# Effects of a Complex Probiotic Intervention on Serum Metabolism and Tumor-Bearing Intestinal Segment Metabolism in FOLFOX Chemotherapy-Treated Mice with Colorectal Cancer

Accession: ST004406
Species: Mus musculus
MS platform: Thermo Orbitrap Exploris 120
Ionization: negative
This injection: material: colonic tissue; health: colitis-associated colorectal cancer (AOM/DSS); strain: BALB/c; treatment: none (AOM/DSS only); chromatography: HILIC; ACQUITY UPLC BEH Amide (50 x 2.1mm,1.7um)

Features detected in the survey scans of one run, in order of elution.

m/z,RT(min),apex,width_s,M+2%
112.040,1.82,3.2e5,24,-
955.611,1.82,2.9e5,4,-
86.024,1.82,2.6e5,27,-
114.936,1.82,1.7e5,47,-
628.307,1.83,1.8e6,5,-
499.277,1.83,1.2e6,4,-
205.028,1.83,1.1e6,11,-
448.281,1.83,9.9e5,5,-
985.658,1.83,8.4e5,3,-
652.309,1.83,7.2e5,5,-
534.258,1.83,6.2e5,4,-
897.571,1.83,5.7e5,3,-
832.507,1.83,5.5e5,5,-
109.040,1.83,5.4e5,16,-
610.405,1.83,4.7e5,5,-
931.611,1.83,4.2e5,5,-
72.993,1.83,3.8e5,44,-
219.174,1.83,2.1e5,29,-
408.222,1.83,1.9e5,5,-
612.314,1.84,2.3e6,3,-
608.391,1.84,1.5e6,5,-
699.381,1.84,1.5e6,5,-
838.557,1.84,1.4e6,4,-
300.039,1.84,1.2e6,5,-
321.050,1.84,1.1e6,6,-
479.295,1.84,7.5e5,4,-
808.506,1.84,6.3e5,5,-
806.494,1.84,5.6e5,3,-
1009.548,1.84,4.3e5,3,-
983.643,1.84,4.1e5,7,-
627.322,1.84,3.9e5,3,-
421.193,1.84,3.3e5,3,-
358.197,1.84,3.3e5,5,-
537.232,1.84,3.2e5,5,-
263.008,1.84,2.8e5,3,-
510.318,1.84,2.4e5,3,-
536.206,1.84,2.3e5,3,-
562.385,1.84,2.1e5,3,-
241.046,1.84,2.0e5,24,-
104.034,1.84,1.9e5,9,-
258.054,1.85,1.8e6,6,-
159.029,1.85,1.7e6,5,-
250.950,1.85,1.6e6,5,-
297.097,1.85,1.6e6,3,-
177.990,1.85,1.3e6,12,-
224.067,1.85,1.2e6,7,-
275.008,1.85,1.1e6,5,-
610.296,1.85,1.1e6,3,-
957.628,1.85,8.3e5,5,-
367.098,1.85,7.4e5,36,-
449.129,1.85,7.3e5,3,-
782.495,1.85,5.7e5,3,-
259.154,1.85,5.6e5,5,-
84.009,1.85,5.2e5,36,-
521.259,1.85,5.0e5,7,-
196.001,1.85,4.6e5,6,-
169.061,1.85,4.4e5,9,-
193.001,1.85,3.9e5,16,-
173.045,1.85,3.5e5,4,-
268.030,1.85,3.1e5,35,-
118.014,1.85,3.1e5,36,-
777.574,1.85,3.0e5,4,-
254.032,1.85,3.0e5,8,-
266.084,1.85,3.0e5,3,-
680.351,1.85,2.9e5,3,-
362.049,1.85,2.6e5,5,-
152.995,1.85,2.6e5,11,-
160.007,1.85,2.1e5,3,-
133.050,1.85,2.1e5,5,-
99.020,1.85,2.0e5,26,-
272.070,1.85,1.7e5,8,-
100.004,1.86,2.0e6,36,-
558.331,1.86,1.9e6,4,29
434.266,1.86,1.9e6,4,-
325.040,1.86,1.9e6,3,-
786.526,1.86,1.7e6,3,-
583.336,1.86,1.4e6,4,-
341.014,1.86,1.2e6,3,-
130.014,1.86,1.1e6,16,-
236.041,1.86,1.1e6,4,-
414.125,1.86,1.1e6,5,-
476.276,1.86,1.1e6,3,-
574.299,1.86,1.0e6,3,-
586.299,1.86,8.8e5,3,-
261.090,1.86,8.2e5,4,-
606.375,1.86,8.1e5,5,-
250.057,1.86,6.6e5,3,-
347.108,1.86,6.0e5,13,-
831.499,1.86,5.6e5,3,-
74.932,1.86,5.2e5,3,-
532.338,1.86,5.1e5,3,-
621.386,1.86,5.0e5,4,-
784.511,1.86,4.1e5,3,-
686.386,1.86,3.9e5,3,-
698.387,1.86,3.9e5,3,-
779.589,1.86,3.8e5,4,-
119.034,1.86,3.5e5,9,-
276.036,1.86,3.2e5,32,-
624.385,1.86,3.1e5,3,-
255.046,1.86,3.1e5,11,-
587.355,1.86,2.8e5,3,-
157.025,1.86,2.6e5,10,-
126.030,1.86,2.5e5,4,-
258.024,1.86,2.3e5,34,-
115.998,1.86,2.2e5,5,-
181.017,1.86,2.1e5,3,-
180.077,1.86,2.0e5,18,-
158.082,1.87,1.2e6,4,-
534.354,1.87,8.5e5,4,-
508.339,1.87,6.6e5,5,-
660.372,1.87,4.8e5,3,-
760.510,1.87,4.5e5,3,-
1105.738,1.87,4.3e5,3,-
670.356,1.87,4.1e5,5,-
664.378,1.87,4.1e5,4,-
344.217,1.87,2.2e5,6,-
325.105,1.88,1.9e6,5,-
432.222,1.88,1.6e6,5,-
408.250,1.88,1.5e6,3,-
568.360,1.88,1.3e6,5,-
807.499,1.88,1.0e6,3,-
704.361,1.88,9.4e5,5,-
441.087,1.88,7.4e5,3,-
349.075,1.88,6.7e5,3,-
658.356,1.88,4.7e5,3,-
366.103,1.88,4.2e5,3,-
1077.707,1.88,3.8e5,3,-
186.022,1.88,3.1e5,3,-
506.323,1.90,2.3e6,4,-
610.370,1.90,2.3e6,3,-
352.123,1.90,2.3e6,7,-
281.050,1.90,1.6e6,7,-
1058.513,1.90,1.5e6,3,-
687.185,1.90,1.1e6,3,-
280.066,1.90,1.0e6,8,-
235.108,1.90,9.9e5,4,-
1056.498,1.90,9.4e5,2,-
241.057,1.90,8.3e5,3,-
263.040,1.90,8.2e5,9,-
914.436,1.90,6.3e5,3,-
239.076,1.90,5.3e5,8,-
730.377,1.90,3.1e5,5,-
809.513,1.90,2.9e5,5,-
494.323,1.90,2.8e5,3,-
656.339,1.90,2.8e5,3,-
188.056,1.90,2.8e5,13,-
566.345,1.90,2.4e5,3,-
530.171,1.90,2.3e5,5,-
396.122,1.91,1.3e6,4,-
504.307,1.91,1.2e6,4,-
303.049,1.91,1.1e6,9,32
1071.312,1.91,9.2e5,3,-
571.128,1.91,9.1e5,5,-
608.354,1.91,6.5e5,3,-
786.403,1.91,5.4e5,3,-
774.401,1.91,4.8e5,3,-
352.088,1.91,4.8e5,6,-
459.117,1.91,4.7e5,5,-
798.379,1.91,4.7e5,5,-
282.082,1.91,4.7e5,7,-
598.370,1.91,3.9e5,3,-
825.213,1.91,3.2e5,5,-
841.188,1.91,2.9e5,4,-
492.307,1.91,2.9e5,3,-
185.012,1.91,1.8e5,5,-
852.434,1.92,2.3e6,3,16
557.319,1.92,2.0e6,6,-
825.398,1.92,1.1e6,5,22
300.192,1.92,8.9e5,4,-
530.300,1.92,8.5e5,5,-
363.187,1.92,7.4e5,3,-
1049.674,1.92,7.4e5,3,-
1079.686,1.92,6.7e5,3,-
1165.027,1.92,6.7e5,3,-
1093.480,1.92,4.3e5,3,-
84.712,1.92,4.0e5,3,-
293.149,1.92,3.7e5,5,-
532.297,1.92,3.5e5,6,-
772.387,1.92,3.5e5,3,-
115.021,1.92,2.8e5,5,-
360.112,1.92,2.3e5,6,-
620.168,1.92,2.0e5,4,-
179.055,1.93,2.0e6,5,-
975.637,1.93,1.2e6,3,-
135.032,1.93,7.4e5,5,-
672.333,1.93,6.9e5,3,-
221.011,1.93,5.5e5,6,-
743.406,1.93,5.3e5,3,-
189.055,1.93,4.8e5,5,-
83.155,1.93,2.7e5,3,-
282.054,1.93,1.8e5,7,-
582.339,1.94,2.0e6,3,-
1016.465,1.94,1.9e6,5,18
1014.451,1.94,1.5e6,4,-
453.164,1.94,1.3e6,3,-
390.169,1.94,1.3e6,3,-
774.439,1.94,1.3e6,3,-
973.623,1.94,1.1e6,3,-
760.387,1.94,1.0e6,3,-
670.318,1.94,7.2e5,3,-
